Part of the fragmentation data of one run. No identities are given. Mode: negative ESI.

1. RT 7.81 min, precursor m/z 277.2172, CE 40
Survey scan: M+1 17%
140.9963=4 192.9909=10 209.0036=4 215.8211=24 215.8476=10 228.9909=6 233.1933=7 236.9984=4 256.9878=11 277.2209=100

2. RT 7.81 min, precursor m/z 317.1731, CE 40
112.9845=100 180.9725=11 248.9606=3 317.1766=2

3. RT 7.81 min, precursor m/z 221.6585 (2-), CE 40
59.0130=20 62.3756=21 71.0129=18 154.9917=100 180.9932=27 192.9911=28 200.9986=19 217.5076=31 217.5339=60 300.9794=20

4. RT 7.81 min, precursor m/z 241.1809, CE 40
104.9528=78 110.9746=100 112.9851=10 154.9919=28 192.9904=9 197.1930=18 200.9983=15 220.9860=20 221.0051=13 241.1808=74

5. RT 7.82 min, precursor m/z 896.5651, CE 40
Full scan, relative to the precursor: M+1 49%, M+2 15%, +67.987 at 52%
112.9856=78 127.1368=30 180.8224=28 300.9792=100 410.2870=29

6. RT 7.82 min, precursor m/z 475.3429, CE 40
112.9846=32 214.2254=55 214.2514=19 271.2278=26 301.0014=21 326.9878=5 339.2132=23 357.3207=7 413.3497=13 475.3462=100

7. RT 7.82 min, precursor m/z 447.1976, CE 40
112.9856=3 118.9649=4 146.9601=48 174.9552=100 225.0104=3 242.9169=3 242.9431=47 301.0115=4 310.9292=7 315.1989=3

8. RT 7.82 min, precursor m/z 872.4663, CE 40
112.9854=10 214.0408=100 300.9751=18 301.0153=12 539.3131=7

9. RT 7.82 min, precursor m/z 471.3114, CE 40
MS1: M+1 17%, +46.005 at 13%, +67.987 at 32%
73.9665=8 82.0339=9 109.0654=25 111.9301=11 112.9855=10 300.9766=20 411.2986=14 427.3286=39 451.0167=13 471.3112=100

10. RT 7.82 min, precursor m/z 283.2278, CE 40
194.9893=10 214.9956=16 215.1188=8 215.1434=64 216.9917=21 235.0012=8 239.2043=16 242.9898=14 262.9943=12 283.2318=100

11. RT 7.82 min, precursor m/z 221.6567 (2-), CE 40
59.0130=13 91.4990=13 154.9921=100 180.9934=16 200.9984=27 206.0236=19 218.0920=16 218.1308=22 301.0011=15 399.1559=12

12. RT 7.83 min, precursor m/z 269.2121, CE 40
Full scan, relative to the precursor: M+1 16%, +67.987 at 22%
116.9957=1 132.9794=2 200.9989=1 215.1350=9 225.0584=1 225.2219=4 228.9887=5 240.9919=1 248.9977=5 269.2124=100

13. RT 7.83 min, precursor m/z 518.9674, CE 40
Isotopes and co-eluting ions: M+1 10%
57.9097=12 110.9759=43 118.9922=21 168.9911=82 178.9496=27 178.9649=27 218.9860=67 268.9874=77 300.9981=100 318.9843=53

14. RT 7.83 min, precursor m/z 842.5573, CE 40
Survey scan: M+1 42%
153.0779=9 215.8683=100 272.9207=10 279.2393=10 301.0016=20

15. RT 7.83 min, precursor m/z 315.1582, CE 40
110.9746=54 121.0661=13 150.9548=13 178.9469=18 213.8490=32 213.8751=26 247.1737=49 247.2095=21 300.9795=15 315.1602=100

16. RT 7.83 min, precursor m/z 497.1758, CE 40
89.0236=36 112.9846=77 128.9663=14 157.0128=43 293.2146=28 300.9780=100 301.0186=21 315.1991=25

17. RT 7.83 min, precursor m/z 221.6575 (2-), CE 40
59.0129=21 138.7868=15 154.9918=100 159.0325=16 180.9926=17 192.9909=17 200.9991=22 206.0230=25 218.1045=27 218.1415=25

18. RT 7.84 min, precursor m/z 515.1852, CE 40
112.9844=4 118.9667=3 146.9603=43 174.9309=3 174.9555=100 242.9438=48 300.9681=3 301.0105=4 310.9308=17 379.1882=3

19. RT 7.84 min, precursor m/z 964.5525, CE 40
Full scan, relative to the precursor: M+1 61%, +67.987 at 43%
112.9856=6 113.0649=6 214.2157=100 241.9039=6 300.9716=14 301.0107=14 338.7875=7 459.8990=7 762.7844=8

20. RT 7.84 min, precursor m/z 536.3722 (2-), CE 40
78.9580=10 112.9850=8 159.1916=6 196.0381=10 300.9912=39 339.3269=100 536.3732=83 552.1565=6 710.9219=11 1008.9051=6

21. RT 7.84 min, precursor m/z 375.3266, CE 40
102.9557=87 112.9845=21 170.9454=8 213.8562=52 238.9323=19 300.9746=11 301.0165=6 333.3189=6 355.0025=6 375.3267=100

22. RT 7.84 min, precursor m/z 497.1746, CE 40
89.0241=56 112.9842=89 157.0130=52 180.9732=17 213.7559=18 218.1251=100 293.2148=20 300.9918=41 430.9746=22 437.0082=18

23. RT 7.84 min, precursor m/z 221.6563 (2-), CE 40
96.7846=14 108.1772=15 126.8496=14 154.9919=100 190.9982=17 200.9995=32 206.0221=18 218.0975=22 218.1358=25 263.6578=14

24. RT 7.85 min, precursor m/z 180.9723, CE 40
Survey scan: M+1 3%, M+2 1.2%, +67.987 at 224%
59.0127=2 71.0127=3 89.0233=3 101.0232=3 112.9845=100 149.0087=2

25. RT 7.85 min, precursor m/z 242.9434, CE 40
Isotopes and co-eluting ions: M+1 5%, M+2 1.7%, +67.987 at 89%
118.9652=14 146.9603=69 160.9761=3 174.9554=100 214.9073=4

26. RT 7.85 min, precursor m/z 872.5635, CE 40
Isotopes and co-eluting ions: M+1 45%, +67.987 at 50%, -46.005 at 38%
79.9237=18 224.8544=19 268.1554=20 295.7816=19 300.9770=100 709.7933=35

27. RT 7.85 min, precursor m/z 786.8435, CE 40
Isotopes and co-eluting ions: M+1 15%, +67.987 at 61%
56.0111=12 171.1387=11 213.7735=89 213.8002=100 300.9835=50 396.8406=13 729.1777=11

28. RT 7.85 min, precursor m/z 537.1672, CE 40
96.9596=31 112.9846=100 248.9626=25 265.1485=86 300.9777=94 301.0205=28 333.1382=28 339.3293=18 401.1963=46 469.1854=26

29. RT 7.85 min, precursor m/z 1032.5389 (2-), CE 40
152.7571=24 221.6872=46 221.7113=28 285.0517=26 300.9395=39 300.9981=100 331.9845=24 335.1899=24 648.5220=24 1873.0828=29

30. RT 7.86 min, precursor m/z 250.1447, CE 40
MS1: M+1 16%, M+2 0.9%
112.9844=2 113.9877=2 215.9276=1 234.1168=1 250.1445=100

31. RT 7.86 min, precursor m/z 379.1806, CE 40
118.9651=5 146.9602=48 160.9758=3 174.9554=100 242.9434=23 293.2124=6 315.1942=9 333.2043=2 340.0833=3 379.1791=26

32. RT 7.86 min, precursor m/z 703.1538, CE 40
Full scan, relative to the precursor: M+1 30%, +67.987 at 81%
112.9851=35 131.1586=19 141.0960=20 165.9492=24 175.8982=19 300.9665=42 301.0079=100 413.1481=22

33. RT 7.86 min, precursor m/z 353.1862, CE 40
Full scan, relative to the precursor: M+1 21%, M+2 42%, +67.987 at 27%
96.9599=19 120.9625=16 148.9565=40 216.9437=29 277.2198=9 285.2115=11 295.2268=25 300.9943=40 332.9864=7 353.1897=100

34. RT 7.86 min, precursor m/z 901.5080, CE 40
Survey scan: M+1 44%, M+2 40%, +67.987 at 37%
125.0628=40 148.8830=37 300.9645=82 301.0171=100 510.7603=40

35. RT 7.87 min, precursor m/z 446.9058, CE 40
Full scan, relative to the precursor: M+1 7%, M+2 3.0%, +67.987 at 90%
112.9857=3 118.9662=3 146.9603=48 160.9777=2 174.9554=100 225.0110=3 242.9434=48 301.0005=7 310.9308=8 379.1875=8

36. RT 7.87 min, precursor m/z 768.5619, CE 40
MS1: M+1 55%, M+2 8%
78.9585=14 113.0245=5 217.2629=7 255.2348=9 279.1820=4 279.2328=75 280.2410=4 281.2488=100 300.9908=10 768.5585=6

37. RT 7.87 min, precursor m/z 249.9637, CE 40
112.9845=100 113.9880=98 216.1554=55 234.1166=22

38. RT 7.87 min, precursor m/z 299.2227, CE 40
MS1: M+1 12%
150.9897=9 185.0093=14 231.1758=15 237.2233=17 238.9957=9 266.9657=9 278.9906=17 281.2122=57 282.9949=26 299.2239=100

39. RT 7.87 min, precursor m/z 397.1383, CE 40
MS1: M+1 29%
90.9330=4 96.9597=5 167.0868=23 192.9303=4 205.1609=4 300.9661=5 301.0083=13 356.9966=4 381.1089=4 397.1392=100

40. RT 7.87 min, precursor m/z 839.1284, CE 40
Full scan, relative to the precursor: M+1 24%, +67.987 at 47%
80.8757=26 216.0509=34 300.9721=100 301.0149=62 411.0218=33 525.6460=29 549.6316=33 608.1163=33 639.9860=28

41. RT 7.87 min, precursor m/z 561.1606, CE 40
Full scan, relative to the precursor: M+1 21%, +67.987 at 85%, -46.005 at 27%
50.0521=15 94.0788=14 146.9618=33 151.0775=13 174.9555=78 288.9388=27 300.9423=12 301.0025=40 379.1803=100 447.1733=25

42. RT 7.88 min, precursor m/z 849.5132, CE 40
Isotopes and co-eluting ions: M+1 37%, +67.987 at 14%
78.0054=16 78.9584=35 133.9173=12 241.0155=21 271.2344=18 279.2372=21 300.9825=100 386.6932=15 693.4368=17 710.3799=23

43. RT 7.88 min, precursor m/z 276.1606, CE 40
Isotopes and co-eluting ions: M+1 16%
56.0350=1 213.8855=18 229.1608=3 233.1545=13 276.1604=100

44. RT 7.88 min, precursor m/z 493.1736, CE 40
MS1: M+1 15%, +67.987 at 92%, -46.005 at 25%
67.8858=7 146.9620=29 174.9555=35 288.9400=14 300.9653=14 301.0066=45 340.0880=12 379.1805=100 387.8022=8 447.1764=8

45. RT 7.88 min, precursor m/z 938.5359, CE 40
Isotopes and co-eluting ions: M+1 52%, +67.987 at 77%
82.9713=34 109.9347=33 186.8187=33 289.0336=43 300.9648=71 301.0161=100 361.1068=32 579.7773=34 699.3718=39 888.5706=35

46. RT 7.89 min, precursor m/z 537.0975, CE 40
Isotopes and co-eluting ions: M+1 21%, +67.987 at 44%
96.9588=27 112.9844=11 248.9632=3 265.1027=3 265.1479=100 300.9893=15 333.1356=41 339.3279=10 340.3343=2 401.1959=3

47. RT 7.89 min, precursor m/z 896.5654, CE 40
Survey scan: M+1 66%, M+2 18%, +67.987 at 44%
71.0346=10 111.0649=11 112.9851=23 215.8314=100 260.7799=10 300.9792=35

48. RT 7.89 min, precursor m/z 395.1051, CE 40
96.9590=77 102.9476=14 146.9377=17 180.9144=5 190.9278=18 265.1481=100 300.9724=3 301.0146=4 351.1673=5 395.1057=53

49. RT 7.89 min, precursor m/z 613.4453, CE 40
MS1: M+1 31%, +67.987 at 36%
73.9500=24 269.9568=25 277.2216=56 295.2317=79 301.0005=100 317.2136=46

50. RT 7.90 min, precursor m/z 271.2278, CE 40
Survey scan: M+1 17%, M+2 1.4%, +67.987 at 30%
204.9920=1 225.2220=4 253.2174=1 269.2163=1 271.2279=100

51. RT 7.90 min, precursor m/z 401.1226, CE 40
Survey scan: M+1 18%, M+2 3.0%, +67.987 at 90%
96.9590=35 112.9857=3 265.1032=2 265.1183=3 265.1481=100 300.9760=4 333.1358=18 355.1806=5

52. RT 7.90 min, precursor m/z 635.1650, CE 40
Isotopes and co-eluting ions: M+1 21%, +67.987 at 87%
105.9066=7 112.9854=18 213.9184=8 214.9328=100 300.9801=26 412.4877=9

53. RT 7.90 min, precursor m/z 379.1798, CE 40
96.9587=2 118.9652=6 146.9603=46 160.9766=2 174.9554=100 242.9435=23 265.1483=4 315.1951=2 379.1802=22

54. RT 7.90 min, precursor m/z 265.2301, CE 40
96.9589=100

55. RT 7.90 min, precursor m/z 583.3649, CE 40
96.9588=21 118.9662=3 146.9602=44 174.9553=100 242.9434=49 265.1479=65 300.9885=15 310.9308=23 378.9168=9 583.3708=3

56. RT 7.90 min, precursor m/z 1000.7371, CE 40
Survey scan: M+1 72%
78.9583=9 279.2327=100 300.9425=8 301.0001=34 301.0581=9 710.9476=11 736.3187=9 1000.7402=59

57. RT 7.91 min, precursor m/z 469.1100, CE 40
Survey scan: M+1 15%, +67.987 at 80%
96.9590=33 112.9845=4 265.1026=2 265.1178=4 265.1480=100 300.9864=6 333.1357=24 355.1860=3

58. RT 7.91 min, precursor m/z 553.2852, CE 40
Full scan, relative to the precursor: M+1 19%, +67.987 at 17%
96.9590=62 216.8765=3 216.8955=6 216.9156=3 265.1481=100 300.9641=3 301.0049=5 553.2849=40

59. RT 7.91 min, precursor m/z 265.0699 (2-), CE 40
96.9590=100

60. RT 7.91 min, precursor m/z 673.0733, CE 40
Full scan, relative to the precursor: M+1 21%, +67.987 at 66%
96.9599=38 228.0259=29 265.1526=99 300.9200=30 300.9792=100 333.1392=36

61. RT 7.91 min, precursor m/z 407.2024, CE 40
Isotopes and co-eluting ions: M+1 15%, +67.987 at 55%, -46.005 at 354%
89.0238=17 112.9845=75 214.9248=81 214.9501=14 260.8210=8 271.2273=100 300.9840=26 339.2159=73 358.2787=8 387.0059=9

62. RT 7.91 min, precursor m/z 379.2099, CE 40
96.9589=2 118.9651=6 146.9603=47 160.9762=2 174.9555=100 242.9436=23 265.1481=4 300.9993=3

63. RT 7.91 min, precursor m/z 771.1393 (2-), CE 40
221.6815=12 221.7029=8 279.2334=100 280.2366=79 281.2474=51 281.2812=9 282.2518=44 283.2568=15 300.9669=13 301.0143=9

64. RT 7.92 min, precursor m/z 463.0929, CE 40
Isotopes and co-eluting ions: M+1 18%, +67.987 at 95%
96.9590=69 102.9485=13 118.9660=6 146.9394=16 146.9617=20 174.9556=23 190.9290=11 265.1481=100 301.0054=20 395.1058=91

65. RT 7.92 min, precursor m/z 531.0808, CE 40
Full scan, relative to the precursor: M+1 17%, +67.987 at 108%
96.9591=55 102.9488=12 146.9393=18 146.9620=31 174.9560=49 190.9303=16 265.1477=95 300.9674=28 301.0109=42 395.1065=100

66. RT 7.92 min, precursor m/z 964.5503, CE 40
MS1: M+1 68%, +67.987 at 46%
102.0121=7 215.1103=100 300.9834=30 340.7959=8 456.2890=10

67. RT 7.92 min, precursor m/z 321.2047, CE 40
146.9611=5 174.9571=11 240.9929=4 252.9922=7 253.2170=19 273.1864=4 280.9558=4 280.9853=7 301.0007=26 321.2046=100

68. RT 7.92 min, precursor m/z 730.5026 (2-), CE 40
221.6725=14 221.6938=15 255.2330=9 271.2272=22 279.2333=82 300.9694=12 301.0112=8 451.9020=8 730.5026=100 864.2551=9

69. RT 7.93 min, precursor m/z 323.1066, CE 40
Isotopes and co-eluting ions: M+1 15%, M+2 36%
96.9589=52 199.0014=3 216.8743=5 216.8951=6 216.9921=3 262.9963=4 265.1480=100 301.0030=4 302.9897=5 323.1063=20

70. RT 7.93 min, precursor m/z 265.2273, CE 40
96.9589=100

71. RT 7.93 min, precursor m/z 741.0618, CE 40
78.9578=82 152.9950=54 214.7622=30 255.2366=43 265.1514=17 277.2183=68 278.2242=14 279.2334=65 281.2492=100 300.9832=38

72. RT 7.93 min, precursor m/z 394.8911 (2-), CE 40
62.5181=3 96.9590=51 102.9475=9 146.9378=20 174.9563=3 180.9132=3 190.9279=16 265.1180=4 265.1479=100 300.9783=8

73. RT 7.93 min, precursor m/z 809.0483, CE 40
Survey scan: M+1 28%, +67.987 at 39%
87.0745=14 204.8036=16 300.9893=100 710.7236=37

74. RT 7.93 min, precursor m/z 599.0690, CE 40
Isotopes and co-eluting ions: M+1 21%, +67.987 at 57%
96.9591=36 174.9558=41 199.8104=28 265.1505=46 301.0042=100 347.8530=35 395.1117=47 405.7343=30

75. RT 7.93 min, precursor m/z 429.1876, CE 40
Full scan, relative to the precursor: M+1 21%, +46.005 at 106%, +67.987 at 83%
69.9664=14 89.0242=53 110.9754=16 112.9845=100 157.0113=78 292.9901=22 293.2180=49 300.9994=44 361.2054=55 409.0066=17

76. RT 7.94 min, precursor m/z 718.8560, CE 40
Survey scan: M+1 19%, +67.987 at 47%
99.8518=24 174.9567=30 188.7785=26 217.9398=100 217.9653=74 300.9790=31 470.9981=27 537.5804=27

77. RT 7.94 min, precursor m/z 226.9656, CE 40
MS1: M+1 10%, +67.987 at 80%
86.9934=9 102.9877=17 114.9877=18 130.9826=81 140.9956=5 142.9919=10 158.9777=100 163.0004=10 178.9918=13 206.9896=10

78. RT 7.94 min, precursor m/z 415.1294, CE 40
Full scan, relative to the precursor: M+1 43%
78.9589=3 123.8929=3 167.0893=4 185.0776=36 233.1627=3 278.9189=6 300.9726=10 301.0149=7 314.9897=3 415.1292=100

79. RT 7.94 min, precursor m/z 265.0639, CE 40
96.9590=100

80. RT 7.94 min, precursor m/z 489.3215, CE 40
120.9617=20 148.9563=100 175.0413=15 213.8790=51 213.9181=59 216.9466=29 284.9351=46 300.9991=29 445.3348=23 489.3283=86

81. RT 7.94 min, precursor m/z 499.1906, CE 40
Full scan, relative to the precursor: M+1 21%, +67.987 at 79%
112.9845=100 130.9561=13 130.9833=22 158.9776=68 180.9745=12 226.9688=33 277.2204=12 295.2316=39 300.9971=70 363.2158=83

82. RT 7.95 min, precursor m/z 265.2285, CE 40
96.9589=100

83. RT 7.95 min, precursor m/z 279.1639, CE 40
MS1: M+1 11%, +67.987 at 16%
78.9584=4 79.9568=3 96.9590=61 148.9568=3 190.9940=5 199.0035=2 218.9893=5 238.9959=7 259.0033=6 279.1638=100

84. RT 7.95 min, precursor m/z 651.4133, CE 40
59.0030=9 125.8515=12 146.9616=12 158.0860=10 174.9570=22 242.9486=14 300.9917=100

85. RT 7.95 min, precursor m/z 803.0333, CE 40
60.0516=9 78.9582=11 177.2082=10 255.2362=37 279.2339=100 301.0009=35 355.8728=8 531.0848=9 742.5465=15

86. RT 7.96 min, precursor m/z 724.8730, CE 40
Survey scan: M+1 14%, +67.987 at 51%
57.0018=9 110.0283=11 167.1236=13 213.1198=12 288.7316=13 300.9982=100 711.0127=25 711.1481=25

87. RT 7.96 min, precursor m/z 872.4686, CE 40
76.9123=12 92.0409=14 300.9975=100 381.6650=13 711.0792=36

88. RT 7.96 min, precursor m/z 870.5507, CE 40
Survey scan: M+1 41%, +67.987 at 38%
92.0265=9 215.8808=100 242.8276=9 243.0967=11 297.9010=9 301.0008=21 358.4038=10 389.8618=11 430.0920=9

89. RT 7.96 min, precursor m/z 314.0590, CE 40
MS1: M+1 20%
94.8738=2 118.0919=2 159.1375=2 286.0623=4 300.9676=6 301.0096=9 314.0584=100

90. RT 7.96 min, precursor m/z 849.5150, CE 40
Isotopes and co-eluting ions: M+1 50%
78.9583=19 94.9752=15 301.0011=100 709.7365=21 786.7158=16

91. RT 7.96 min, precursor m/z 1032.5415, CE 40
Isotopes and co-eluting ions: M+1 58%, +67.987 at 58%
112.9854=19 146.9105=16 159.0547=17 199.9323=15 300.9716=100 301.0152=59 710.1799=51 940.3777=21

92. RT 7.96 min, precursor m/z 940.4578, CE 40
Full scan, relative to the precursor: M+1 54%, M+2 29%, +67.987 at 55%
273.6963=22 300.9948=100 310.9606=21 526.4210=25 709.5688=28 923.6252=28

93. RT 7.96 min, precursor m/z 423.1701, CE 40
131.0778=18 218.9844=45 301.0043=29 314.9916=21 354.0084=21 362.9918=23 377.1716=69 382.9916=20 402.9928=23 423.1680=100

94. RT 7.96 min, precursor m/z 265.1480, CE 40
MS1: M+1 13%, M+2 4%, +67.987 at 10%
96.9589=73 214.8511=3 265.1479=100

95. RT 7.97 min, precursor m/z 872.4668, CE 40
110.8764=17 211.9447=17 216.8718=60 216.8956=100 216.9191=21 300.9391=17 301.0067=42 304.1731=19 484.4970=16

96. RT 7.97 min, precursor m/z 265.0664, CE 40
96.9589=100

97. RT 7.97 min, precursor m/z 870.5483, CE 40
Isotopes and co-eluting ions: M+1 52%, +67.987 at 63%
191.0119=13 300.9826=100 538.8367=15 710.2345=22

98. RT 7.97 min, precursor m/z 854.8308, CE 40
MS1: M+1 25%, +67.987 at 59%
86.9381=30 300.9797=100 301.0397=35 710.2905=39 742.5741=30

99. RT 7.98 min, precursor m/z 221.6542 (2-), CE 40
59.0133=8 62.4320=10 105.2860=7 154.9918=57 173.0033=7 180.9926=11 200.9984=18 206.0231=11 213.9489=100 300.9756=19

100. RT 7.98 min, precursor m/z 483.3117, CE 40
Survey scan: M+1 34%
81.0331=21 123.0441=100 185.0793=6 240.9888=5 255.2364=6 278.9174=6 300.9740=28 301.0167=12 359.2636=8 483.3127=98

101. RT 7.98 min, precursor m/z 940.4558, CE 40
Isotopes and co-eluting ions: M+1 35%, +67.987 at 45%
92.0345=21 101.0984=18 265.9830=19 288.3621=19 300.9975=100 340.7107=20 381.9675=20 657.4820=18

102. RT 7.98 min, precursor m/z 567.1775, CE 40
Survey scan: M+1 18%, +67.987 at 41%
62.9118=16 112.9843=100 130.9832=29 158.9778=86 171.1045=20 226.9676=36 294.9584=17 295.2304=27 301.0045=80 363.2216=41

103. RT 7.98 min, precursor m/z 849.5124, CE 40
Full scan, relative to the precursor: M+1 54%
192.0919=20 300.9865=100 321.0070=18 373.9528=20 430.2450=16

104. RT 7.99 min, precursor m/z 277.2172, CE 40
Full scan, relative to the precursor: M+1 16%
92.9966=2 188.9971=2 192.9907=4 209.0047=2 216.9913=3 228.9925=4 236.9990=2 256.9845=2 257.0094=2 277.2172=100

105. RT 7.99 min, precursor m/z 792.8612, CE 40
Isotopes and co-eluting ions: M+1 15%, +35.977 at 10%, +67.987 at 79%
107.0155=8 108.1354=9 108.8948=10 113.9268=9 126.0950=9 214.9807=100 300.9809=26 315.6769=7 365.9958=8 471.4807=7

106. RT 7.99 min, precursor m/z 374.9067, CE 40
81.0336=6 102.9557=100 112.9844=24 170.9450=10 216.2271=28 216.2532=9 238.9309=19 300.9716=7 333.3167=21 354.9838=7

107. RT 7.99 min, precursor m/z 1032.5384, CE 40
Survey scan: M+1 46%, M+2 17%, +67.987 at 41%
142.0312=11 300.9941=100 709.5471=33 715.6061=12 958.0713=12 1000.1075=14 1005.2238=13

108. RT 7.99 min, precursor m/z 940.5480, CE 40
182.9477=19 243.2671=22 268.7792=20 300.9325=31 300.9940=100 462.4778=22 606.0206=23 692.9786=24 709.9017=24

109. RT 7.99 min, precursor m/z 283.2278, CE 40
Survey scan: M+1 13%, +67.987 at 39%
166.9939=4 194.9886=4 214.9944=4 216.9920=11 235.0022=4 242.9900=7 254.9895=4 262.9977=10 265.2210=6 283.2286=100

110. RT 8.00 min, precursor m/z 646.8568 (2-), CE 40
94.7811=11 128.0066=10 138.1513=10 216.3902=100 219.6280=11 300.9885=34 954.3398=13

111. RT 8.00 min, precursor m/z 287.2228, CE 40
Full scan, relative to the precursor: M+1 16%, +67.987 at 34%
182.9894=9 183.1761=9 190.9917=9 216.9918=9 218.9834=26 226.9957=12 241.2204=18 247.0027=12 266.9909=43 287.2231=100

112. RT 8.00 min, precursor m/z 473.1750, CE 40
54.9692=20 112.9855=96 254.0682=24 269.2161=91 296.1033=20 300.9680=88 301.0124=98 337.2005=100 347.8167=27 453.0055=28

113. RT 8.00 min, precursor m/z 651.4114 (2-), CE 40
119.4814=15 173.0963=15 174.9548=77 242.9437=23 300.9816=100 378.9203=26 711.0209=38

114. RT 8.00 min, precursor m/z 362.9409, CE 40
114.9874=12 130.9825=27 158.9778=61 171.1021=28 226.9657=23 277.2176=44 295.2279=100 300.9812=10 317.2096=25 342.9994=4

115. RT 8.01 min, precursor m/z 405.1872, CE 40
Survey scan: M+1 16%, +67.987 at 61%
108.0858=11 112.9844=56 132.9798=24 260.9980=11 268.9577=17 269.2128=87 300.9902=89 324.9972=12 337.2010=100 384.9946=16

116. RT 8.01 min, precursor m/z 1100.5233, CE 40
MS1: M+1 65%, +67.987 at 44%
300.9705=100 301.0144=93 304.7939=25 709.9136=75 832.0069=31

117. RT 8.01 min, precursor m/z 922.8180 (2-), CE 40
212.2471=27 221.6737=54 221.6942=46 300.9802=100 301.0411=55 457.3033=34 460.8479=31 469.1441=33 792.2494=32 1146.9750=32

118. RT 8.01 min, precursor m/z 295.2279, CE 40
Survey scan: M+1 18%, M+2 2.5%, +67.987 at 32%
114.9874=2 130.9828=4 158.9777=9 171.1019=17 195.1382=3 216.2760=3 226.9689=2 277.1839=1 277.2174=24 295.2279=100

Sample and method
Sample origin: Triticum aestivum
Acquired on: Thermo Q Exactive HF-X Orbitrap
Study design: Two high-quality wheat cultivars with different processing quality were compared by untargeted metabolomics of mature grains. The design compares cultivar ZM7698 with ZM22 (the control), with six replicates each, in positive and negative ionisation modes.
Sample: material: grain; strain: Zhengmai 7698; extract: 80% methanol; method: negative polarity, C18; cultivar: ZM7698
Data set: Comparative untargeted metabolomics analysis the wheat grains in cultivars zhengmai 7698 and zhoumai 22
